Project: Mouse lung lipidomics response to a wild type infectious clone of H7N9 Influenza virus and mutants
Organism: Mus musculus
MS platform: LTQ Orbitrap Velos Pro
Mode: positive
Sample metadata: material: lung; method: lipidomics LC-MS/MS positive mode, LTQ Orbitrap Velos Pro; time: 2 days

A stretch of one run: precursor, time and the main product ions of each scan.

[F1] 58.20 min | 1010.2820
328.0347 192
341.1233 241
355.0684 999
415.0855 197
417.0476 153
426.4692 164
427.4079 224
428.5186 145
429.2083 495
430.0381 282
445.0685 533
519.1616 144
565.1846 143
640.0089 235
697.1316 153
699.2310 153
703.5898 154
704.6150 158
705.6639 149
713.2460 847
727.3663 185
728.5228 379
729.5203 172
741.5005 150
771.3005 146
784.7614 192
803.1193 337
844.1821 195
859.7114 164
923.4368 171
930.8447 146
951.8478 329
952.5623 222
983.0428 189
992.1102 641
992.9417 511

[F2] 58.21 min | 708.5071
184.0724 152
185.0761 36
186.0767 16
439.2006 48
495.2638 667
551.3260 999
607.3887 578
663.4512 118

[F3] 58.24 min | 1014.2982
267.0264 100
281.1043 210
281.9193 73
283.0928 99
299.2328 72
325.1905 58
329.1740 85
340.9980 93
342.1326 112
343.0266 150
355.1820 368
356.0921 448
357.1098 270
371.2614 68
429.1135 778
430.1660 176
431.0465 121
445.2677 93
447.1908 137
501.6523 184
502.5982 164
503.4687 273
504.2011 677
505.1329 498
520.4750 112
521.2157 103
578.4634 82
651.8276 52
652.8560 112
742.1626 65
810.7140 103
963.8634 281
964.6056 440
965.3354 999
968.3322 67
979.3323 422

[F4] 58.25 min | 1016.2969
266.0278 92
269.0032 122
281.0395 252
283.0436 232
341.0966 137
343.1154 106
355.2883 288
356.1636 199
357.0515 409
358.1693 245
359.2205 96
371.1238 202
372.2734 112
373.1880 102
429.0995 375
430.1235 453
431.1334 535
432.1481 314
433.1625 306
444.9377 110
447.4639 141
448.5215 199
503.2829 99
504.1863 198
505.1399 999
506.1075 212
507.0908 471
522.1806 103
579.1876 116
655.1754 103
729.1993 113
741.9135 122
965.5210 201
966.7655 924
967.3694 930
981.3127 849

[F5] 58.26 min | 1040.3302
221.1264 26
248.9466 60
250.9623 45
265.0088 39
267.0944 82
281.0619 374
295.1363 15
299.1274 18
325.0051 54
326.9971 13
341.0492 300
355.0724 608
355.9086 12
359.0111 30
371.1031 138
385.0906 12
391.2870 10
415.1020 37
429.0553 999
443.2416 19
445.1619 200
503.1320 888
519.2129 44
577.2320 34
593.1885 23
651.1871 31
681.7044 21
755.2550 24
773.2444 14
878.3743 13
947.4530 24
961.9946 74
963.2498 366
977.3021 324
987.7030 12
1022.0703 40

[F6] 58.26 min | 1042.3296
223.7941 61
265.0726 42
265.9487 111
267.1050 103
281.0840 456
282.1654 310
283.0707 129
341.0500 326
343.0989 114
355.2098 601
356.1562 131
357.0646 315
371.2477 158
372.0857 158
373.1427 49
429.1902 999
430.1749 395
431.1849 616
432.0908 50
445.1428 221
446.2100 113
447.1127 83
503.1728 613
504.1220 513
505.2495 631
520.2205 45
521.1790 57
579.2365 81
610.5112 67
727.2310 49
742.4854 45
900.7019 60
963.7715 121
964.5779 86
965.3898 630
979.3353 410

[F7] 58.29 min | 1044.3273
267.0177 202
281.0003 350
282.0814 284
283.1115 221
283.9814 109
284.9451 196
341.0390 306
344.1127 159
355.0861 275
356.1359 512
357.0981 452
359.1358 175
370.8481 116
372.1290 187
373.1116 183
429.2231 650
430.0751 312
431.1187 999
432.1936 240
433.1750 254
438.2600 104
447.2233 374
447.9437 156
489.0608 142
503.2387 366
504.2936 173
505.1349 363
506.2171 106
507.1599 159
508.2548 102
520.9605 104
639.2659 133
965.2931 96
967.4116 855
981.3801 242
1026.2039 108

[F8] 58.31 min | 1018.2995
969.2712 999

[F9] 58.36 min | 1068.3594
309.2854 239
324.1082 181
345.2023 836
355.0653 322
460.1828 268
480.5434 198
549.1113 408
575.0999 451
606.5470 160
627.7004 234
637.1575 247
696.8844 999
725.6936 71
730.6505 663
771.1339 260
785.6996 492
787.0906 208
808.2573 190
853.9771 329
936.4272 101
938.7975 128
975.3442 240
978.4690 160
994.1086 246
1033.7377 623
1050.0707 766
1050.9891 302

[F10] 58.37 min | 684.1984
147.0652 21
149.0443 288
167.0546 64
207.0315 27
209.0105 16
221.0836 359
223.0627 62
225.0421 292
227.0209 13
239.0940 176
266.9978 32
281.0503 117
285.0086 215
295.1025 29
299.0607 157
324.9857 21
341.0168 615
342.9959 21
344.9761 10
355.0689 597
359.0275 999
400.9837 107
415.0351 29
418.9939 67
429.0875 346
475.0019 58
489.0536 17

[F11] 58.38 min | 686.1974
149.0441 538
150.0430 72
151.0408 92
167.0546 94
221.0833 540
222.0835 136
223.0780 150
225.0418 480
226.0415 93
227.0376 135
239.0937 250
240.0948 71
241.0907 82
281.0497 140
283.0465 76
285.0082 296
286.0079 89
287.0050 133
299.0605 192
301.0574 111
341.0162 553
342.0167 345
343.0142 623
355.0682 530
356.0690 282
357.0661 580
359.0269 949
360.0274 563
361.0242 999
400.9830 76
402.9806 137
420.9897 78
429.0866 209
430.0871 150
431.0847 440
476.9994 102

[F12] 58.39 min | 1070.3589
321.3883 294
327.0226 198
337.3605 298
342.1252 227
399.1483 101
429.1949 213
440.2875 463
475.0057 441
503.3670 751
641.8884 531
681.5402 345
697.7456 600
756.4683 341
801.0612 481
815.1481 378
861.3541 126
883.9885 230
892.7880 453
915.4122 246
965.0265 326
996.3954 241
1008.1251 380
1009.9027 253
1010.7545 253
1013.1521 917
1024.3491 753
1040.7356 258
1052.0767 999
1052.9795 743
1054.0862 282

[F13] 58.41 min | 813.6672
184.0234 999
185.0355 198
186.0001 52
208.0538 11
628.5728 40
629.6422 63
630.6208 33
752.7323 52
753.6810 374
754.5870 182
794.7372 81
795.7375 148

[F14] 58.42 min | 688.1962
149.0442 465
150.0430 82
151.0409 190
167.0547 83
221.0834 338
222.0839 143
223.0795 271
225.0425 281
226.0424 116
227.0385 243
239.0938 155
240.0942 81
241.0905 127
283.0470 141
285.0075 122
286.0092 92
287.0055 201
301.0580 142
341.0155 205
342.0169 248
343.0140 601
344.0144 246
345.0127 209
355.0681 144
356.0692 212
357.0660 551
358.0662 222
359.0309 350
360.0278 371
361.0244 999
362.0244 435
363.0222 433
402.9819 85
431.0857 305
432.0859 199
433.0840 236

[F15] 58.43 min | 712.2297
221.0413 36
253.2603 33
265.2775 32
267.3271 50
281.1378 245
297.0690 123
341.1740 72
355.1665 221
356.0908 48
371.1766 109
413.1405 32
416.1890 41
429.1607 749
429.8719 44
439.4469 73
445.2298 144
490.1640 34
503.1668 395
565.2968 57
577.3907 68
587.6829 94
588.5416 67
590.9297 49
593.1913 999
594.1215 89
607.2879 62
614.5923 55
622.5493 37
624.0076 57
635.4344 76
645.3347 66
667.3635 91
669.7881 68
693.8785 94
695.0023 405
695.9236 51

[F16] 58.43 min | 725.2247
120.9654 102
123.1258 61
136.8351 76
140.8163 64
145.0614 65
146.9810 999
150.8923 59
164.0079 108
418.2885 62
533.2076 58
553.7428 68
579.5295 230
600.5723 92
601.5131 252
605.5471 88
711.6555 63

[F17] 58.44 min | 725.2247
164.0811 14
361.4181 75
362.3134 75
364.3846 249
365.2876 153
386.3148 52
441.1785 13
459.2871 13
561.6090 11
577.5070 12
578.8240 10
579.6743 73
583.7781 16
600.6035 141
601.5881 999
602.5443 25
604.8694 12
624.5843 27
627.4690 147
643.7040 11
666.6646 54
679.5620 11
680.7407 37
681.6783 293
682.6462 112
706.7531 42
707.7201 107

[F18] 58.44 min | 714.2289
267.2165 176
268.3215 97
283.0962 292
295.3599 123
297.1101 193
309.3006 93
311.1159 307
325.1635 288
355.2763 217
357.1140 218
371.2952 115
373.2131 136
385.1727 53
429.1469 286
430.1942 227
431.2280 996
447.2357 233
488.6680 68
503.0619 71
504.2203 62
505.0694 146
552.2156 77
571.6261 85
578.9146 72
594.5400 211
595.3759 463
616.2416 134
624.7296 103
650.6177 74
654.6520 123
655.8118 89
659.0604 104
668.6455 61
672.7235 68
696.1467 61
697.1455 999

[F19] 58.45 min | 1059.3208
356.2615 535
374.2980 304
377.0502 221
403.4096 321
408.3360 242
417.1948 421
430.0928 304
434.3700 236
504.2697 365
517.5472 341
519.1764 319
563.2604 432
647.6937 338
688.0978 264
697.1632 424
720.8540 289
752.6840 356
802.8046 269
811.8563 322
813.5343 416
833.1571 373
904.0015 288
926.9668 230
938.5331 268
941.6151 304
952.4293 269
981.2939 248
999.2341 880
1000.0293 441
1007.4951 239
1010.3496 347
1015.2990 424
1024.5847 627
1040.9170 652
1041.9718 999
1043.3934 235

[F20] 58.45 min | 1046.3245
270.9557 219
281.0511 226
282.0152 275
283.1196 558
284.2213 199
285.1936 305
342.0328 124
343.1898 275
355.3622 176
357.0681 605
358.0923 344
359.1375 120
373.1102 204
430.1265 276
431.1243 999
432.2557 113
433.2524 362
434.1998 319
446.2149 112
447.2849 300
449.2071 200
504.1224 278
505.2054 174
506.2221 609
507.2177 135
508.1236 268
563.2996 280
633.7242 245
784.7294 171
790.2684 230
793.6442 158
849.8948 183
968.0747 211
969.2797 815
1027.9330 428
1029.0328 476

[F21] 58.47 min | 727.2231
280.9692 40
315.2865 40
359.1923 41
363.2837 158
364.2327 74
365.3177 157
372.4454 47
390.3751 183
391.1729 45
430.1997 53
433.3093 56
435.2841 69
442.4033 61
471.4753 72
487.2119 58
501.6608 41
539.2474 40
564.6587 119
580.6675 44
586.6737 60
597.3546 72
602.0115 90
602.6498 584
603.7273 310
606.6704 57
607.7181 56
610.4446 55
629.6656 999
639.6674 57
650.3494 126
667.5828 205
682.5103 89
683.6693 604
684.5697 168
708.7509 152
710.4458 77

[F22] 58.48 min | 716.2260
184.0708 325
209.1984 49
309.3743 103
310.3853 148
313.3569 50
339.3586 271
354.6667 49
356.0612 42
356.9036 45
364.3199 353
378.2701 999
392.4370 55
429.2078 90
431.1656 129
432.0553 51
433.1671 116
551.1535 42
575.6851 297
581.8799 42
586.7185 36
594.0314 49
595.3576 35
597.2756 245
602.9216 35
609.4686 270
627.3895 142
653.7340 64
655.7303 87
659.5690 57
663.1248 39
671.4985 43
680.0802 67
681.4408 51
697.6981 124
698.6998 338
699.4839 118

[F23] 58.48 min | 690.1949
149.0443 464
150.0434 171
151.0409 428
221.0830 232
222.0835 214
223.0795 490
224.0813 155
225.0427 255
226.0423 175
227.0387 348
239.0937 141
241.0909 182
287.0059 207
288.0048 117
289.0021 142
301.0566 178
343.0140 559
344.0145 370
345.0123 603
346.0142 141
347.0135 138
357.0663 494
358.0662 418
359.0634 623
360.0342 251
360.0560 246
361.0249 959
362.0247 744
363.0226 999
364.0222 294
365.0194 212
431.0829 148
432.0860 187
433.0824 305
434.0797 189
435.0793 199

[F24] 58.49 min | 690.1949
209.0314 10
221.0538 11
223.1046 31
224.1000 13
269.0478 15
283.0500 19
284.1108 13
341.0167 12
342.0854 16
342.9817 94
344.0007 94
345.0122 128
345.9924 45
347.0625 19
355.1850 22
356.1556 27
357.0402 113
358.0302 88
359.0364 156
360.1389 62
361.0600 29
429.1330 20
430.1565 75
431.1021 419
432.0976 471
433.0754 999
434.1015 460
435.0999 405
435.9311 16
447.1459 16
449.1724 29
450.1837 12
451.1743 14
657.1846 22
672.3888 21
673.3062 23

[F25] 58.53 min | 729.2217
223.0493 28
263.0660 27
267.1251 99
281.2763 30
282.0665 35
293.1992 32
337.3132 58
338.2215 125
339.2778 149
340.2132 148
340.9335 26
355.0113 230
356.0486 340
364.2092 399
365.2014 285
366.3349 154
371.1235 209
372.1238 217
373.1514 25
390.2165 999
391.2428 744
392.3356 640
393.2482 273
430.0740 60
491.1375 37
545.6437 45
608.5979 48
630.7043 158
631.6928 46
655.4619 29
669.5315 294
670.4930 111
686.6005 45
710.6536 166
711.5903 502
712.5797 46

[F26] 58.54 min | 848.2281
183.9969 10
205.0282 14
206.9793 87
237.0227 999
266.9397 30
280.9782 46
311.0096 154
340.9659 39
355.0019 137
371.0519 108
385.1149 59
429.0541 56
445.0435 86
459.1110 60
503.1015 45
519.1621 50
533.1636 27
577.0750 11
607.1489 22
706.7621 11
707.6124 40
771.3120 11
788.6884 16
789.6676 19
816.2312 14
829.8195 11
830.7756 15

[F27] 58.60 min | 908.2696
96.8762 23
103.9017 23
110.9037 22
138.0475 23
149.0442 193
174.9324 21
184.0722 27
221.0826 56
223.0623 122
225.0417 135
237.0784 60
246.0309 26
259.8177 26
261.2211 25
261.2413 26
266.9986 43
279.8395 25
281.0499 296
285.0083 454
299.0601 304
305.9796 81
306.9182 24
325.2213 24
339.0384 30
341.0166 258
345.0159 25
355.0684 999
359.0272 450
376.8507 22
414.3342 25
415.0357 30
429.0886 75
471.7368 22
596.4786 22
770.2671 24
833.1667 23

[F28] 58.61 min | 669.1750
257.1690 25
273.9290 22
277.0340 26
281.0504 28
283.2619 983
284.2657 137
299.0605 42
300.0612 40
311.2928 999
312.2965 190
318.3102 26
326.0438 23
344.9793 29
355.0656 46
356.0698 37
420.0604 23
420.7513 26
423.9074 22
477.7145 23
565.5737 24
589.0345 27
628.5143 28
652.7161 26

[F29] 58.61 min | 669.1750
221.1047 62
222.1043 28
281.0564 130
282.1010 154
283.2779 917
284.2076 170
295.1805 60
296.2775 34
297.1022 181
298.0879 145
311.3246 999
312.3748 235
339.2393 139
340.1597 77
341.1414 29
355.1103 85
356.1461 35
371.1859 28
372.1468 53
386.4669 33
445.1252 113
446.1608 152
520.2468 156
545.5612 32
555.4786 25
571.6176 84
592.0627 24
604.7339 41
605.6921 46
608.5637 21
609.4532 30
613.5603 21
624.6136 28
633.6127 24
650.7127 137
651.9755 460

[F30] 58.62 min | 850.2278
149.0439 13
163.0601 20
184.0724 94
223.0625 37
237.0781 999
238.0785 266
239.0746 231
281.0503 14
299.0613 13
311.0967 50
312.0954 18
313.0948 20
355.0690 23
356.0706 19
357.0664 18

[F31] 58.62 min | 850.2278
184.0389 33
207.0421 92
208.0606 29
237.0181 999
238.0160 328
239.0703 290
266.9841 29
281.1165 46
311.1887 137
312.1693 41
313.1257 70
341.0773 31
355.0782 85
356.1122 56
357.0757 68
371.1176 62
372.1033 54
373.1172 50
385.1528 39
386.1654 27
387.1863 39
429.1252 27
431.1697 39
445.2533 43
446.1807 33
447.1361 45
459.2121 34
461.1794 29
505.0632 55
521.1787 35
535.3007 31
609.3395 34
708.6696 59
790.6780 109
791.6803 70
818.4269 32

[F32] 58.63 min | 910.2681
104.1064 81
149.0113 58
149.0440 263
167.9930 55
223.0619 116
225.0060 60
225.0421 110
237.0803 83
246.9093 60
281.0503 248
283.0168 240
285.0082 335
286.0082 101
287.0060 103
299.0603 260
300.0621 113
301.0586 108
305.9791 999
316.0659 61
341.0140 160
342.0150 120
343.0146 130
355.0682 821
356.0682 295
357.0665 559
359.0279 304
360.0272 130
361.0244 216
378.9349 63
430.0792 71
537.9518 64
541.3237 62
653.2807 56
685.1912 81
797.5861 57
859.0157 65

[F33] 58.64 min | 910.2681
266.9435 320
267.9780 78
269.0099 162
281.0118 379
282.0366 117
283.0815 213
305.9556 251
325.1000 73
340.9744 586
342.0512 184
343.0099 369
355.0013 794
356.0857 366
357.1165 553
371.0530 999
372.0645 463
373.1064 548
429.0037 407
430.1052 333
431.0715 591
445.1006 579
446.0987 323
447.1879 634
503.1616 146
504.3011 138
505.1696 191
519.1273 145
520.2927 110
521.1576 158
649.6489 114
650.4752 89
808.8070 76
850.5873 157
851.6643 86
891.8829 130
892.6716 82

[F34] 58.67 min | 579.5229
121.0516 55
122.0671 37
123.0357 67
124.0852 52
135.0606 129
136.0545 63
137.0396 76
138.0768 40
149.1661 76
150.1957 43
151.0657 84
152.0537 40
165.1084 83
166.1489 52
179.2120 31
221.2129 66
222.2632 56
239.1998 441
240.2025 401
241.1534 124
247.2306 188
248.2355 255
249.2215 96
265.2288 770
266.2360 999
267.2110 343
313.2899 84
314.2565 204
315.2410 81
321.2567 116
322.2777 212
323.2817 83
504.5809 65
505.5226 118
522.6755 31
561.5549 40

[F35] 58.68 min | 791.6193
124.9993 36
184.0725 999
185.0762 304
186.0769 208
187.0802 23
650.5148 18

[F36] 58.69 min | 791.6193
183.9862 999
184.9841 364
185.9939 214
186.9457 26
506.3560 14
507.3478 12
508.4451 12
526.4426 18
608.6775 10
649.5673 38
650.5789 83
731.6888 12
732.7100 15
747.5680 62
748.5809 119
773.6639 18
774.5923 10

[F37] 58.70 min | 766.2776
124.9994 32
146.9811 10
184.0723 999
185.0759 261
186.0767 206
187.0806 30
252.2672 62
264.2672 591
282.2775 55
340.3538 15
586.5892 12
588.6057 24
604.6008 16
625.5142 10

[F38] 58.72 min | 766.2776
184.0386 556
185.0261 201
186.0253 156
187.0526 21
264.2474 598
340.3801 32
361.3182 54
378.2969 112
389.3359 45
406.3355 151
444.5436 10
467.3961 33
468.4934 45
469.4542 18
480.5155 13
491.4333 55
492.4185 119
493.5993 22
494.5072 20
574.6720 40
575.5410 15
576.6750 44
577.6188 11
586.6636 999
587.6980 21
588.7124 179
604.6742 343
624.6051 16
625.6115 169
707.6492 208
721.6505 14
722.7451 18
723.6329 35
747.7511 16
748.6957 77
749.5110 24

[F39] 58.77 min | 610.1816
149.0443 159
167.0548 32
221.0835 278
225.0419 31
239.0939 133
255.2310 12
266.9977 38
268.9769 15
281.0500 145
283.2623 87
285.0085 293
299.0606 193
311.2949 12
326.9630 12
341.0165 11
344.9752 46
355.0686 999
359.0279 10
373.0793 13
400.9833 110
415.0351 92
418.9940 67
489.0544 17

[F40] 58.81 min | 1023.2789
309.1667 142
319.2681 148
402.2689 215
475.3555 174
489.4335 159
491.2355 141
492.4374 182
711.6366 320
726.6962 182
740.8353 131
748.3781 135
751.3623 209
783.5425 303
784.7126 172
785.7178 273
788.6028 219
810.7156 150
835.7358 291
861.7878 622
892.9644 128
913.8756 143
918.6239 125
921.6963 156
934.7887 236
937.5571 149
942.0446 396
960.4982 482
963.2729 258
964.8519 192
966.1697 172
987.0542 151
987.9460 236
991.1238 195
1004.7922 531
1005.7015 999
1006.8556 200
